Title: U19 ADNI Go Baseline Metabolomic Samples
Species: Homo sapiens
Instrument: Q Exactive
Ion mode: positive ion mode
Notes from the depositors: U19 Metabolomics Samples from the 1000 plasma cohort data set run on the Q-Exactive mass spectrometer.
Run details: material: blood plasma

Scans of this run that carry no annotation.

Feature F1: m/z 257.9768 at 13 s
191.0401, 100
191.0764, 50
80.9483, 46
82.9454, 33
200.0404, 20
134.0188, 9
173.0296, 5
219.0825, 3
90.9771, 3
140.9034, 3
192.0436, 2
199.9904, 2

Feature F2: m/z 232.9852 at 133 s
153.0286, 100
232.9853, 76
125.9359, 13
154.0317, 6
164.9206, 4
188.9730, 3
159.0971, 3
199.1989, 3
135.9556, 3
68.9776, 3
56.0134, 2
57.0853, 2

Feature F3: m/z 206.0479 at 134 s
84.9602, 100
143.9967, 47
125.9863, 21
102.9706, 18
184.9692, 13
116.0530, 13
198.9712, 6
88.0219, 6
180.7959, 6
59.0500, 6
80.8793, 5
54.0053, 5

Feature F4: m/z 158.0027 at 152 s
125.0025, 100
106.9922, 81
113.9638, 53
128.9507, 51
97.0079, 43
55.9351, 28
135.9452, 23
131.9741, 21
90.9770, 20
146.9611, 16
90.9481, 14
78.9975, 14
72.9377, 12
107.9507, 12
72.0813, 10
88.9688, 7
153.9556, 6
125.9610, 5

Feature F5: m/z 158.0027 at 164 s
125.0026, 100
106.9922, 80
113.9639, 48
97.0079, 46
128.9508, 43
55.9352, 27
90.9771, 22
135.9452, 21
131.9741, 19
78.9976, 16
146.9613, 12
72.9377, 12
72.0814, 11
98.0967, 9
153.9561, 8
107.9506, 8
90.9481, 7
125.9613, 7

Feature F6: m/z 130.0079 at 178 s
97.0079, 100
84.0813, 92
87.0045, 60
84.0449, 52
113.9639, 47
88.9530, 38
88.0049, 31
74.0244, 29
120.0240, 29
86.0971, 28
78.9976, 22
72.9378, 20
107.9508, 20
88.0763, 17
74.0971, 17
88.0237, 16
71.9300, 13
111.9689, 12

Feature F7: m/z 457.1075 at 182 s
281.0754, 100
118.9716, 32
323.0864, 30
178.9924, 23
282.0785, 13
104.9925, 12
62.9824, 10
324.0894, 8
295.0907, 7
347.0858, 6
80.9485, 6
432.8379, 5
193.8752, 5
90.9769, 5
350.0454, 5
221.7947, 5
162.8791, 4
66.0396, 4

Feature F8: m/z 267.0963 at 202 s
267.0963, 100
80.9483, 10
90.9771, 5
115.9500, 3
111.0857, 3
55.0765, 3
95.0493, 3
50.0621, 3
185.1350, 3
68.0631, 3
66.9516, 3

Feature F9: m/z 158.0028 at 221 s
125.0025, 100
106.9922, 91
90.9771, 82
97.0080, 49
113.9638, 33
128.9507, 28
72.0814, 26
55.9351, 19
98.0968, 17
131.9741, 17
78.9976, 13
135.9453, 13
146.9610, 9
72.9377, 9
70.0658, 8
153.9556, 7
90.9481, 7
107.9508, 6

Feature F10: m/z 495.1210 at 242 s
251.1014, 100
118.9717, 24
62.9824, 15
104.9926, 14
252.1047, 11
80.9484, 8
90.9770, 8
75.1060, 7
188.2207, 7
270.9857, 6
272.8404, 6
265.3308, 6
171.0067, 6
68.0873, 5
51.0534, 5

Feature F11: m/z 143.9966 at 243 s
100.1124, 100
121.9662, 44
84.9602, 35
114.1153, 23
72.0814, 16
103.9559, 10
102.9705, 9
120.0237, 8
62.9296, 6
58.0658, 5
98.0968, 4
79.0185, 4
101.1158, 3
120.9809, 3
85.0765, 2
115.1187, 2
122.0194, 2
98.0604, 2

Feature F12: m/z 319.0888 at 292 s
251.1014, 100
252.1047, 18
270.2788, 8
271.2827, 4
80.9483, 3
74.0606, 3
106.9508, 2

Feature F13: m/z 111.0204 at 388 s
87.0045, 100
88.0047, 55
97.0098, 38
89.0024, 31
98.0076, 18
96.0097, 12
77.9992, 6
72.9377, 5
90.9482, 4
106.0149, 2
70.0658, 2
70.0293, 2

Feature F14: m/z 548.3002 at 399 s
119.0856, 100
90.9771, 19
80.9484, 15
216.9227, 14
120.0889, 12
226.9514, 10
158.9637, 10
82.9455, 9
133.0647, 8
218.9195, 8
64.9781, 7
128.9532, 7
142.1277, 6
353.0654, 5

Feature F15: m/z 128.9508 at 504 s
87.0045, 100
113.9638, 65
96.0097, 12
77.9992, 8
86.0068, 7
111.9685, 4
112.9669, 3

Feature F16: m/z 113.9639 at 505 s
71.0297, 100
80.0349, 23
72.0285, 17
72.9377, 13
72.0814, 9
90.9481, 7
100.0247, 7
81.0336, 5
90.0011, 4
91.0014, 4
62.0244, 4
83.0377, 4
92.0000, 3
82.0143, 2
70.0657, 2
113.9639, 2

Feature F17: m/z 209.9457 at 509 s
146.0297, 100
84.9602, 65
64.0165, 35
102.9705, 19
151.0389, 18
86.9562, 17
192.1020, 15
88.9531, 14
85.9636, 12
147.0250, 12
125.9862, 11
145.0000, 11
86.9645, 9
80.9483, 9
144.9827, 9
143.9968, 8
118.0350, 8
147.0302, 7

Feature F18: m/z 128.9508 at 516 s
87.0045, 100
113.9638, 66
96.0097, 12
77.9993, 8
86.0068, 6
111.9685, 5

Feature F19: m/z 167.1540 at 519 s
84.9602, 100
102.9705, 22
167.1541, 13
120.9809, 10
143.9967, 6
125.9863, 4
146.0297, 4
126.9720, 3
128.0192, 2

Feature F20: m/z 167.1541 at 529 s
84.9602, 100
167.1541, 24
102.9706, 21
120.9809, 11
143.9967, 6
146.0297, 6
125.9864, 4
128.0191, 4
118.0351, 2

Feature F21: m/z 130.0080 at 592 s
97.0079, 100
113.9639, 95
87.0045, 64
107.9507, 53
72.9377, 52
84.0450, 36
125.9611, 34
71.9299, 31
78.9975, 27
89.9404, 27
120.0236, 26
90.9481, 26
84.0814, 23
88.9531, 17
74.0243, 13
88.0046, 10
102.0224, 9
107.0010, 8
